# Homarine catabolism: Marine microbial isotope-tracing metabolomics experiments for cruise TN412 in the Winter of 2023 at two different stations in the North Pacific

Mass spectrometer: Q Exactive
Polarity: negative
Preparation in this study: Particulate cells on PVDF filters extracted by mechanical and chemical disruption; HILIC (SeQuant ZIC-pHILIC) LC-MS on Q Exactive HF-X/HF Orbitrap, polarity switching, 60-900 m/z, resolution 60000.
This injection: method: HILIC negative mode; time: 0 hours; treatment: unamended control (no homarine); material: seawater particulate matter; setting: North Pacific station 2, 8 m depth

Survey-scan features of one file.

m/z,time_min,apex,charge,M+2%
824.726,8.82,5.1e4,-,-
78.918,8.82,4.3e4,-,-
75.008,8.84,5.2e5,-,-
347.886,8.84,1.3e5,-,-
172.957,8.86,1.9e5,-,-
170.996,8.87,9.2e4,-,-
194.905,8.89,7.1e4,-,-
250.921,8.89,4.4e4,-,-
462.850,8.89,4.3e4,-,-
96.976,8.90,1.4e5,-,-
135.067,8.92,3.2e5,-,-
108.019,8.92,3.2e5,-,-
124.051,8.92,2.9e5,-,-
179.057,8.92,2.5e5,-,-
200.094,8.92,2.3e5,-,-
160.062,8.92,2.1e5,-,-
202.073,8.92,2.0e5,-,-
84.019,8.92,1.8e5,-,-
225.089,8.92,1.8e5,-,-
134.071,8.92,1.6e5,-,-
125.035,8.92,1.4e5,-,-
94.004,8.92,1.4e5,-,-
190.073,8.92,1.3e5,-,-
104.024,8.92,1.3e5,-,-
140.977,8.92,1.2e5,-,-
164.046,8.92,1.2e5,-,-
94.040,8.92,1.2e5,-,-
158.047,8.92,1.2e5,-,-
165.077,8.92,1.1e5,-,-
164.082,8.92,1.0e5,-,-
140.046,8.92,1.0e5,-,-
150.030,8.92,1.0e5,-,-
139.050,8.92,9.7e4,-,-
127.050,8.92,9.5e4,-,-
145.983,8.92,8.1e4,-,-
109.051,8.92,6.9e4,-,-
61.027,8.92,6.3e4,-,-
137.046,8.92,6.3e4,-,-
151.062,8.92,6.1e4,-,-
79.029,8.92,6.0e4,-,-
154.061,8.92,5.9e4,-,-
143.035,8.92,5.8e4,-,-
389.871,8.92,5.6e4,-,-
155.036,8.92,5.3e4,-,-
196.062,8.92,5.1e4,-,-
243.100,8.92,4.2e4,-,-
336.889,8.93,6.7e4,-,-
146.024,8.93,4.5e4,-,-
101.023,8.95,5.0e4,-,-
93.045,8.96,9.7e4,-,-
377.983,8.98,5.0e4,-,-
61.002,8.99,1.9e5,-,-
76.987,9.01,1.7e5,-,-
137.035,9.01,1.5e5,-,-
93.045,9.02,8.0e4,-,-
150.041,9.04,3.2e5,-,-
116.928,9.04,2.9e5,-,-
172.023,9.04,7.5e4,-,-
239.140,9.04,4.3e4,-,-
159.067,9.08,4.9e5,-,-
175.062,9.08,4.2e5,-,-
90.009,9.08,4.0e5,-,-
147.067,9.08,3.7e5,-,-
173.083,9.08,3.1e5,-,-
135.067,9.08,2.7e5,-,-
186.078,9.08,2.6e5,-,-
162.067,9.08,2.4e5,-,-
119.024,9.08,2.2e5,-,-
200.094,9.08,2.2e5,-,-
198.078,9.08,2.1e5,-,-
189.078,9.08,2.1e5,-,-
133.040,9.08,2.0e5,-,-
213.074,9.08,2.0e5,-,-
172.062,9.08,1.9e5,-,-
146.071,9.08,1.7e5,-,-
146.035,9.08,1.6e5,-,-
202.073,9.08,1.6e5,-,-
187.062,9.08,1.6e5,-,-
160.051,9.08,1.5e5,-,-
185.083,9.08,1.5e5,-,-
184.062,9.08,1.5e5,-,-
158.046,9.08,1.4e5,-,-
135.055,9.08,1.4e5,-,-
216.089,9.08,1.4e5,-,-
173.046,9.08,1.3e5,-,-
174.067,9.08,1.2e5,-,-
210.078,9.08,1.1e5,-,-
158.072,9.08,1.1e5,-,-
156.942,9.08,1.0e5,-,-
156.056,9.08,9.9e4,-,-
203.093,9.08,9.9e4,-,-
191.093,9.08,9.8e4,-,-
230.105,9.08,9.6e4,-,-
237.089,9.08,9.6e4,-,-
178.062,9.08,9.3e4,-,-
61.027,9.08,9.3e4,-,-
201.078,9.08,9.1e4,-,-
151.062,9.08,9.1e4,-,-
239.105,9.08,8.4e4,-,-
191.057,9.08,7.5e4,-,-
